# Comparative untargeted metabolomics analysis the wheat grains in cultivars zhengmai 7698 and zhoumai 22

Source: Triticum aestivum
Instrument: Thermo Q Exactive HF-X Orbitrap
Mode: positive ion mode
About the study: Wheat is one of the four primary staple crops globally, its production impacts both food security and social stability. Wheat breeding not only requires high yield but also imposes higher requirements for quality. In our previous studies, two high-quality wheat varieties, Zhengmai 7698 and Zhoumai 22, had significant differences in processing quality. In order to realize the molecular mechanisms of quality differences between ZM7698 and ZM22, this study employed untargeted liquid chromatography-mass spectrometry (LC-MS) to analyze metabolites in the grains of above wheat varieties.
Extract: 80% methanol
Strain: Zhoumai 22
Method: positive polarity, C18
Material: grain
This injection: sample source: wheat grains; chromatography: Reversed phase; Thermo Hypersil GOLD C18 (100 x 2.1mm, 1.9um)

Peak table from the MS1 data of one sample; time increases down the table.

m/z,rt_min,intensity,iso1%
794.6151,1.22,1.4e7,37
878.5764,1.22,1.1e7,46
462.7659,1.22,9.5e6,-
190.9121,1.22,8.7e6,-
964.5359,1.22,7.7e6,-
962.5374,1.22,7.3e6,-
670.8375,1.22,6.6e6,-
778.6410,1.22,6.1e6,-
1048.4969,1.22,5.6e6,-
696.6785,1.22,5.5e6,-
630.6892,1.22,5.1e6,-
837.5947,1.22,4.1e6,-
360.8326,1.22,4.0e6,-
418.9534,1.23,1.8e7,-
628.7792,1.23,1.5e7,-
334.9920,1.23,1.3e7,-
630.7775,1.23,7.3e6,-
586.8762,1.23,7.2e6,-
502.9148,1.23,6.0e6,-
420.9514,1.23,5.1e6,-
280.8186,1.24,2.6e7,-
376.8953,1.24,2.5e7,-
532.7027,1.24,1.9e7,-
534.7005,1.24,1.7e7,-
282.8161,1.24,1.5e7,-
460.8566,1.24,1.5e7,-
544.8180,1.24,1.1e7,-
448.7413,1.24,1.1e7,-
450.7388,1.24,7.3e6,-
410.9855,1.24,7.1e6,15
181.9617,1.24,6.7e6,-
235.0569,1.24,5.8e6,-
218.0427,1.24,5.6e6,-
549.0022,1.24,4.9e6,-
227.1157,1.24,4.7e6,-
236.0798,1.25,2.4e7,-
366.8667,1.25,1.1e7,-
421.0403,1.25,5.6e6,-
194.0329,1.25,4.9e6,-
259.9854,1.25,4.6e6,-
528.8445,1.25,4.5e6,-
246.1814,1.26,2.5e7,12
114.8929,1.26,2.5e7,-
455.0120,1.26,2.5e7,14
154.1339,1.26,2.3e7,-
282.9052,1.26,1.9e7,-
266.1599,1.26,1.8e7,14
130.0976,1.26,1.8e7,-
158.0925,1.26,1.7e7,-
356.8376,1.26,1.4e7,-
110.0716,1.26,1.3e7,-
187.1444,1.26,1.2e7,-
170.0925,1.26,1.2e7,-
176.1162,1.26,1.2e7,-
452.9146,1.26,1.1e7,-
116.0709,1.26,1.1e7,-
284.9027,1.26,1.0e7,-
551.0890,1.26,8.1e6,19
432.7676,1.26,7.4e6,-
528.9449,1.26,7.2e6,-
454.9119,1.26,7.1e6,-
224.1130,1.26,6.8e6,-
363.0081,1.26,5.7e6,-
530.9424,1.26,5.5e6,-
418.8378,1.26,5.4e6,-
152.0707,1.26,5.0e6,-
321.8452,1.26,4.9e6,-
169.0973,1.26,4.9e6,-
382.8610,1.26,4.5e6,-
162.0762,1.26,4.5e6,-
116.8911,1.26,4.3e6,-
346.9031,1.26,3.8e6,-
214.8501,1.27,1.6e7,-
344.9054,1.27,1.5e7,-
192.9988,1.27,1.5e7,-
291.9750,1.27,1.1e7,-
247.9125,1.27,1.1e7,-
209.9567,1.27,9.2e6,-
379.9661,1.27,6.5e6,-
417.9219,1.27,6.1e6,-
196.8780,1.27,5.9e6,-
383.8451,1.27,5.7e6,-
514.9151,1.27,5.3e6,-
176.8942,1.27,5.2e6,-
123.5944,1.27,4.8e6,-
480.8384,1.27,4.1e6,-
116.0345,1.28,1.9e7,-
517.0122,1.28,1.4e7,12
222.9884,1.28,1.1e7,-
155.0427,1.28,1.0e7,-
254.0191,1.28,9.7e6,-
310.8286,1.28,7.6e6,-
373.0296,1.28,6.2e6,-
155.0703,1.28,5.1e6,-
185.0324,1.29,1.7e7,-
475.1769,1.29,1.4e7,19
357.9618,1.29,5.3e6,-
369.9983,1.29,4.5e6,-
139.0389,1.29,4.5e6,-
501.0381,1.29,4.0e6,-
169.0496,1.29,3.7e6,-
120.0657,1.30,2.9e7,-
243.1835,1.30,1.7e7,-
216.0633,1.30,1.0e7,-
431.9987,1.30,9.9e6,-
322.9695,1.30,7.2e6,-
245.1804,1.30,6.3e6,-
272.9772,1.30,5.7e6,-
432.2215,1.30,5.5e6,-
333.0695,1.30,5.3e6,-
153.0547,1.30,4.3e6,-
277.1395,1.30,4.3e6,-
105.1043,1.30,4.2e6,-
461.0457,1.30,4.1e6,-
335.0737,1.30,4.0e6,-
279.0477,1.31,2.2e7,8
156.0415,1.31,1.8e7,-
441.1761,1.31,1.1e7,-
124.9999,1.31,1.1e7,-
285.0136,1.31,1.1e7,-
235.0215,1.31,9.4e6,-
247.0579,1.31,8.8e6,-
236.9925,1.31,7.7e6,-
295.1138,1.31,7.0e6,-
113.0000,1.31,6.8e6,-
223.9723,1.31,5.5e6,-
132.0657,1.31,5.4e6,-
259.0927,1.31,5.3e6,-
293.0842,1.31,5.1e6,-
259.1070,1.31,4.4e6,-
129.0548,1.31,4.2e6,-
515.2130,1.32,2.1e7,16
205.0684,1.32,1.6e7,-
191.0318,1.32,1.3e7,-
215.0178,1.32,1.1e7,-
203.0528,1.32,1.0e7,-
183.0865,1.32,9.9e6,-
234.0973,1.32,8.2e6,-
383.0952,1.32,7.5e6,-
358.1750,1.32,6.6e6,-
165.0758,1.32,6.5e6,-
177.0620,1.32,6.3e6,-
206.1025,1.32,6.3e6,-
186.0165,1.32,5.1e6,-
263.0740,1.32,4.3e6,-
135.0651,1.32,4.3e6,-
249.0373,1.32,3.9e6,-
153.0758,1.32,3.8e6,-
309.1291,1.33,1.1e7,22
175.0577,1.33,7.6e6,-
553.1685,1.33,6.5e6,-
206.0459,1.33,6.3e6,-
397.0741,1.33,4.7e6,-
221.5018,1.33,1.1e7,-
301.1425,1.33,7.1e6,-
292.1976,1.33,5.8e6,-
339.0985,1.33,4.9e6,-
291.1185,1.33,3.9e6,-
301.1523,1.34,7.4e6,-
530.2234,1.34,4.6e6,-
166.0534,1.34,1.2e7,-
413.1447,1.34,1.1e7,-
236.1624,1.34,1.1e7,-
469.3229,1.34,1.0e7,-
507.2788,1.34,9.3e6,-
133.1054,1.34,5.3e6,-
647.3021,1.34,4.5e6,-
492.2673,1.35,5.4e6,-
300.9606,1.35,3.8e6,-
439.1423,1.35,1.7e7,23
117.7449,1.35,1.3e7,-
564.2132,1.35,1.0e7,-
549.2129,1.35,6.7e6,-
116.0456,1.35,4.2e6,-
506.2075,1.36,4.2e6,-
489.1144,1.36,1.3e7,-
638.2098,1.36,7.9e6,-
814.2806,1.36,6.5e6,42
1390.8791,1.36,3.7e6,-
490.1766,1.37,2.8e7,19
594.2237,1.37,2.0e7,-
608.2393,1.37,1.6e7,27
462.1816,1.37,7.9e6,-
624.2344,1.37,6.5e6,-
433.1743,1.37,4.6e6,-
122.0713,1.38,2.0e7,-
144.0477,1.38,1.3e7,-
292.1026,1.38,6.2e6,-
310.1131,1.38,5.7e6,-
192.0868,1.38,4.8e6,-
501.1672,1.38,4.2e6,-
248.1130,1.38,1.9e7,14
306.2023,1.38,1.6e7,-
255.1340,1.38,7.7e6,-
251.0763,1.38,4.2e6,-
175.1078,1.39,9.9e6,-
476.1609,1.39,7.1e6,-
221.5069,1.39,6.1e6,-
222.0974,1.39,5.9e6,-
349.1352,1.39,4.1e6,-
799.2820,1.39,4.0e6,-
432.1711,1.40,2.6e7,-
867.2372,1.40,2.1e7,39
475.1769,1.40,1.6e7,18
204.0868,1.40,1.5e7,-
687.1741,1.40,1.5e7,-
446.1868,1.40,1.3e7,20
1047.3010,1.40,9.5e6,26
1029.2895,1.40,8.4e6,-
414.1605,1.40,8.3e6,-
343.1236,1.40,8.3e6,-
695.1781,1.40,4.9e6,-
595.2272,1.40,4.8e6,-
346.2335,1.40,4.4e6,-
827.2211,1.40,4.4e6,-
143.0815,1.40,4.0e6,-
441.1002,1.40,3.9e6,-
203.1504,1.41,2.7e7,10
124.0395,1.41,2.7e7,-
289.0918,1.41,2.7e7,15
187.1078,1.41,2.7e7,10
342.1394,1.41,2.2e7,16
163.0601,1.41,1.9e7,-
667.2281,1.41,1.8e7,31
220.0817,1.41,1.8e7,-
620.2394,1.41,1.7e7,27
134.0811,1.41,1.6e7,-
174.0762,1.41,1.4e7,-
685.2379,1.41,1.4e7,-
253.0707,1.41,1.2e7,-
162.0761,1.41,1.2e7,-
458.1866,1.41,1.1e7,23
112.0509,1.41,1.1e7,-
223.0601,1.41,9.6e6,-
287.0795,1.41,9.4e6,-
230.0961,1.41,9.4e6,-
505.1763,1.41,8.7e6,-
307.1025,1.41,8.6e6,-
276.1190,1.41,8.4e6,-
196.0817,1.41,8.2e6,-
261.1809,1.41,7.7e6,-
129.0547,1.41,7.5e6,-
126.0662,1.41,7.0e6,-
305.1344,1.41,6.9e6,-
132.0769,1.41,6.6e6,-
428.1761,1.41,6.2e6,-
211.0600,1.41,6.0e6,-
186.0762,1.41,5.8e6,-
291.1298,1.41,5.8e6,-
141.1022,1.41,5.7e6,-
171.0765,1.41,5.5e6,-
159.0653,1.41,5.2e6,-
125.1076,1.41,4.8e6,-
671.2003,1.41,4.6e6,-
193.0498,1.41,4.6e6,-
236.1130,1.41,4.6e6,-
151.0390,1.41,4.2e6,-
173.0922,1.41,4.0e6,-
476.1971,1.41,3.9e6,-
271.0812,1.42,2.6e7,15
649.2187,1.42,2.4e7,27
347.0948,1.42,2.0e7,17
147.0957,1.42,1.8e7,-
256.0816,1.42,1.8e7,13
260.1970,1.42,1.7e7,-
207.0654,1.42,1.6e7,-
236.1494,1.42,1.5e7,-
111.0443,1.42,1.4e7,-
143.1179,1.42,1.4e7,-
247.1765,1.42,1.2e7,-
509.1478,1.42,1.1e7,-
170.0812,1.42,1.1e7,-
494.1867,1.42,1.1e7,24
179.0486,1.42,1.0e7,-
160.0969,1.42,9.8e6,-
171.0652,1.42,9.5e6,-
247.0813,1.42,9.2e6,-
233.0590,1.42,8.2e6,-
142.0863,1.42,8.2e6,-
252.1083,1.42,8.2e6,-
504.1923,1.42,7.6e6,-
190.1439,1.42,7.4e6,-
130.0976,1.42,7.1e6,-
161.0921,1.42,7.0e6,-
291.0643,1.42,6.3e6,-
259.0813,1.42,6.1e6,-
294.1182,1.42,6.0e6,-
128.0818,1.42,5.9e6,-
197.0481,1.42,5.5e6,-
150.0775,1.42,5.1e6,-
290.2186,1.42,5.0e6,-
190.1076,1.42,5.0e6,-
666.2437,1.42,4.5e6,-
231.0654,1.42,4.5e6,-
811.2709,1.42,4.4e6,-
148.0967,1.42,4.3e6,-
280.1027,1.42,4.2e6,-
974.3138,1.42,4.1e6,-
141.0182,1.42,4.0e6,-
303.1552,1.42,3.9e6,-
230.1520,1.42,3.9e6,-
178.0711,1.42,3.8e6,-
126.0552,1.42,3.8e6,-
249.0761,1.42,3.7e6,-
267.0863,1.43,2.0e7,15
173.1398,1.43,1.6e7,-
284.0989,1.43,1.2e7,-
812.2592,1.43,1.2e7,40
115.0392,1.43,1.1e7,-
139.0389,1.43,8.8e6,-
128.0707,1.43,8.7e6,-
200.1283,1.43,8.3e6,-
245.0769,1.43,8.2e6,-
290.1347,1.43,7.2e6,-
218.1026,1.43,6.6e6,-
177.0548,1.43,6.4e6,-
141.0546,1.43,6.3e6,-
153.0548,1.43,6.1e6,-
232.1181,1.43,5.4e6,-
172.0605,1.43,5.1e6,-
160.1081,1.43,5.0e6,-
274.0922,1.43,4.8e6,-
219.0977,1.43,4.5e6,-
202.0712,1.43,4.0e6,-
644.2393,1.44,1.8e7,28
118.0971,1.44,1.7e7,-
199.0600,1.44,1.3e7,-
137.0458,1.44,1.1e7,-
188.0919,1.44,9.2e6,-
442.1917,1.44,8.8e6,-
261.0370,1.44,7.6e6,-
181.0495,1.44,7.5e6,-
117.0550,1.44,5.0e6,-
113.0236,1.44,4.9e6,-
137.0597,1.44,4.2e6,-
262.1286,1.44,1.4e7,-
374.1082,1.44,1.2e7,15
280.1391,1.44,1.1e7,-
174.1603,1.44,7.1e6,-
143.0340,1.44,6.1e6,-
738.1510,1.44,3.7e6,-
251.0697,1.45,1.0e7,27
744.2919,1.45,4.4e6,-
784.3078,1.46,8.8e6,34
125.0235,1.46,7.4e6,-
851.2639,1.46,7.4e6,38
1028.3184,1.46,4.6e6,80
613.1602,1.46,4.2e6,-
319.2592,1.46,3.8e6,-
118.0811,1.47,2.5e7,-
139.0026,1.47,5.2e6,-
361.1534,1.47,4.9e6,-
785.2207,1.47,4.2e6,60
516.1614,1.47,4.0e6,43
776.2343,1.48,1.2e7,62
146.1175,1.48,1.2e7,-
649.1943,1.48,1.0e7,34
684.2555,1.48,9.4e6,28
605.1764,1.48,8.9e6,52
533.1555,1.48,6.1e6,-
695.7099,1.48,5.5e6,49
1031.3294,1.48,5.4e6,-
1013.3172,1.48,4.1e6,38
524.6516,1.49,1.5e7,-
533.1359,1.49,5.6e6,-
129.0183,1.49,5.2e6,-
153.0408,1.49,4.0e6,-
768.2451,1.49,3.9e6,-
900.2039,1.50,5.4e6,43
525.1512,1.50,4.6e6,-
294.0033,1.50,3.8e6,-
523.2065,1.51,9.6e6,-
1062.2570,1.51,5.1e6,-
532.1362,1.51,4.5e6,51
529.1634,1.52,1.5e7,16
614.1830,1.52,1.1e7,48
695.2084,1.52,9.4e6,-
427.0760,1.52,7.3e6,-
367.1102,1.52,6.6e6,-
654.2274,1.52,5.6e6,29
435.1346,1.52,5.4e6,30
857.2608,1.52,3.9e6,-
362.0969,1.53,2.1e7,29
686.2500,1.53,2.0e7,-
443.6250,1.53,1.4e7,34
452.1098,1.53,6.7e6,45
451.1095,1.53,5.8e6,-
525.2002,1.53,4.1e6,-
784.2210,1.53,3.8e6,-
133.0319,1.55,1.2e7,-
123.0442,1.56,2.8e7,-
396.0349,1.56,2.2e7,22
165.0547,1.56,2.1e7,10
524.1965,1.56,1.6e7,-
118.0914,1.56,1.3e7,-
119.0493,1.56,1.0e7,10
147.0441,1.56,7.8e6,-
687.2532,1.56,6.1e6,29
370.0832,1.56,3.9e6,-
272.5670,1.57,6.4e6,24
